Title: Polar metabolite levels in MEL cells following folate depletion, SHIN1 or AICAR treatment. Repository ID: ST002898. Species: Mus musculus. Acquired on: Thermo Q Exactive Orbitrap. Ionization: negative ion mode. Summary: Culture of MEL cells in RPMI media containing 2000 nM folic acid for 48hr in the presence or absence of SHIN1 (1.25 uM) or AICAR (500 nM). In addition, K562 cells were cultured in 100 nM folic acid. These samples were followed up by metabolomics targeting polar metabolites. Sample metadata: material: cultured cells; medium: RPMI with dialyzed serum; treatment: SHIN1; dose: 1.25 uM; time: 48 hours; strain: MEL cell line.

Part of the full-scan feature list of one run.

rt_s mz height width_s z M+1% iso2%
524 304.036 2.4e5 16 - - -
524 111.008 2.2e5 14 - - -
524 309.045 1.9e5 20 - - -
524 238.007 1.6e5 16 - - -
524 130.087 1.4e5 41 - - -
524 306.052 1.0e5 30 - - -
526 305.032 7.9e5 25 - - -
526 135.025 4.7e5 18 - - -
526 279.036 3.8e5 18 - - -
526 179.019 3.7e5 16 - - -
526 206.030 2.4e5 39 - - -
526 353.072 2.3e5 9 - - -
526 243.014 1.7e5 9 - - -
526 142.051 1.5e5 41 - - -
526 169.014 1.2e5 34 - - -
526 205.035 8.0e4 9 - - -
526 104.035 6.6e4 11 - - -
528 123.061 8.3e5 14 - - -
528 174.040 3.8e5 23 - - -
528 313.023 3.7e5 18 - - -
528 419.064 3.4e5 14 - - -
528 308.098 3.4e5 11 - - -
528 341.036 2.6e5 20 - - -
528 118.998 2.3e5 43 - - -
528 293.049 2.3e5 14 - - -
528 231.051 2.2e5 9 - - -
528 103.999 1.8e5 36 - - -
528 204.015 1.4e5 39 - - -
528 234.062 1.3e5 14 - - -
528 220.046 1.2e5 14 - - -
528 264.072 1.1e5 9 - - -
528 139.003 1.1e5 18 - - -
528 262.073 9.8e4 9 - - -
528 90.028 8.7e4 16 - - -
528 135.040 7.3e4 9 - - -
531 163.073 6.7e5 16 - - -
531 201.051 6.0e5 14 - - -
531 166.054 4.0e5 46 - - -
531 274.056 4.0e5 14 - - -
531 323.062 3.9e5 23 - - -
531 297.046 3.5e5 18 - - -
531 486.109 3.1e5 11 - - -
531 242.030 2.9e5 16 - - -
531 494.095 2.3e5 30 - - -
531 260.041 2.2e5 18 - - -
531 188.056 1.4e5 16 - - -
531 542.099 1.3e5 16 - - -
531 334.991 1.1e5 11 - - -
531 228.015 1.0e5 11 - - -
531 175.013 9.8e4 23 - - -
531 88.012 8.4e4 20 - - -
531 236.077 8.1e4 9 - - -
531 332.043 7.7e4 14 - - -
531 235.057 7.7e4 9 - - -
531 176.044 6.4e4 9 - - -
531 174.004 5.9e4 9 - - -
533 351.074 7.9e5 25 - - -
533 317.032 7.7e5 25 1 12 -
533 249.042 7.0e5 43 1 10 -
533 322.083 5.2e5 27 - - -
533 218.030 4.8e5 18 - - -
533 281.057 4.4e5 32 - - -
533 143.035 3.6e5 27 - - -
533 261.061 2.6e5 16 - - -
533 292.072 2.3e5 11 - - -
533 229.035 2.2e5 23 - - -
533 392.133 2.2e5 11 - - -
533 316.036 1.9e5 23 - - -
533 248.046 1.8e5 32 - - -
533 322.058 1.8e5 20 - - -
533 215.056 1.8e5 20 - - -
533 124.988 1.6e5 36 - - -
533 200.020 1.5e5 30 - - -
533 156.030 1.3e5 16 - - -
533 512.088 1.2e5 9 1 11 -
533 155.035 1.2e5 25 - - -
533 270.036 1.1e5 16 - - -
533 170.044 1.0e5 18 - - -
533 170.009 9.5e4 34 - - -
533 376.069 9.0e4 25 - - -
533 428.109 8.1e4 9 - - -
533 359.072 7.9e4 9 - - -
535 439.148 9.2e5 14 1 22 -
535 215.019 7.7e5 11 1 8 -
535 348.057 5.6e5 25 - - -
535 327.057 5.2e5 32 1 15 -
535 242.079 3.8e5 16 - - -
535 226.048 3.4e5 11 - - -
535 125.024 2.4e5 30 - - -
535 195.051 2.0e5 14 - - -
535 233.066 1.9e5 14 - - -
535 219.070 1.7e5 11 - - -
535 332.075 1.6e5 23 - - -
535 123.902 1.5e5 25 - - -
535 138.019 1.4e5 20 - - -
535 304.048 1.3e5 32 - - -
535 309.048 1.2e5 11 - - -
535 125.001 1.2e5 9 - - -
535 141.018 1.0e5 23 - - -
535 241.072 1.0e5 11 - - -
